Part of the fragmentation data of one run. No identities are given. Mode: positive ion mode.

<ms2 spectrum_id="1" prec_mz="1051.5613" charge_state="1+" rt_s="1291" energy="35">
<mz_values>414.407 415.459 432.407 433.469 558.440 577.446 594.427 595.486 888.903 889.520 919.478 1003.456 1015.437 1033.518</mz_values>
<intensity_values>7 10 17 16 3 4 15 21 5 7 22 24 3 100</intensity_values>
</ms2>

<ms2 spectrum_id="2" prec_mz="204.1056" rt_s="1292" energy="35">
<mz_values>158.120 187.069</mz_values>
<intensity_values>9 100</intensity_values>
</ms2>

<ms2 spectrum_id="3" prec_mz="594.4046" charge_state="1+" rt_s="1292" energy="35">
<mz_values>546.451 558.441 576.421 577.482</mz_values>
<intensity_values>26 3 100 5</intensity_values>
</ms2>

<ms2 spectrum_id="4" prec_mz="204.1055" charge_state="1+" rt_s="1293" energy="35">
<mz_values>100.108 158.154 187.111</mz_values>
<intensity_values>4 7 100</intensity_values>
</ms2>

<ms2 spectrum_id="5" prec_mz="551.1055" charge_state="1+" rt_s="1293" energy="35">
<mz_values>303.082 533.024</mz_values>
<intensity_values>100 2</intensity_values>
</ms2>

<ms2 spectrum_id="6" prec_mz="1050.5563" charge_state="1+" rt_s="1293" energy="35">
<mz_values>384.349 396.331 414.406 432.420 546.395 558.373 576.387 594.380 726.467 756.517 888.487 918.488 1002.530 1032.447</mz_values>
<intensity_values>5 3 15 35 3 4 7 30 3 3 10 18 24 100</intensity_values>
</ms2>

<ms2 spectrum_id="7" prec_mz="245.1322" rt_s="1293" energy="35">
<mz_values>169.948 173.182 175.107 189.217 199.196 201.087 202.092 203.049 204.053 209.246 216.087 217.167 227.086 236.195</mz_values>
<intensity_values>40 6 10 7 100 8 5 24 14 20 74 51 73 6</intensity_values>
</ms2>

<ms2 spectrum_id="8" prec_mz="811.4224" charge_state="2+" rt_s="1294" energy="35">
<mz_values>666.173 680.414 722.916 727.972 736.920 737.886 788.530 793.259 794.121 1065.426 1066.541 1164.548 1165.502 1222.561</mz_values>
<intensity_values>10 54 13 5 100 5 16 5 5 5 4 6 16 6</intensity_values>
</ms2>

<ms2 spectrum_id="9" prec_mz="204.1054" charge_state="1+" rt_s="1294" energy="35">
<mz_values>158.194 187.087</mz_values>
<intensity_values>6 100</intensity_values>
</ms2>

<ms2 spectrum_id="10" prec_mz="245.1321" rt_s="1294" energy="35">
<mz_values>142.077 157.127 169.985 175.193 176.040 185.200 199.151 202.993 204.078 210.147 216.063 217.091 227.116 236.063</mz_values>
<intensity_values>15 8 47 7 7 8 100 16 8 8 55 40 51 10</intensity_values>
</ms2>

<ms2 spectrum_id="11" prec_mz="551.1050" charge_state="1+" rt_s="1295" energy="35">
<mz_values>303.080 345.229 533.213</mz_values>
<intensity_values>100 3 2</intensity_values>
</ms2>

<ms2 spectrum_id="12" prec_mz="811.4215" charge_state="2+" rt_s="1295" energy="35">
<mz_values>666.198 680.374 722.846 723.505 728.071 736.780 737.462 788.512 793.553 1066.448 1164.442 1165.464 1166.480 1222.547</mz_values>
<intensity_values>10 63 9 7 7 100 33 24 8 10 9 20 7 8</intensity_values>
</ms2>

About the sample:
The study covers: Solanum lycopersicum, Solanum peruvianum, Solanum pennellii, Solanum galapagense
MS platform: LTQ-FT (Thermo Fisher Scientific)
Sample: tissue: fruit; organism: Solanum lycopersicum; cultivar: Micro-Tom
Dataset: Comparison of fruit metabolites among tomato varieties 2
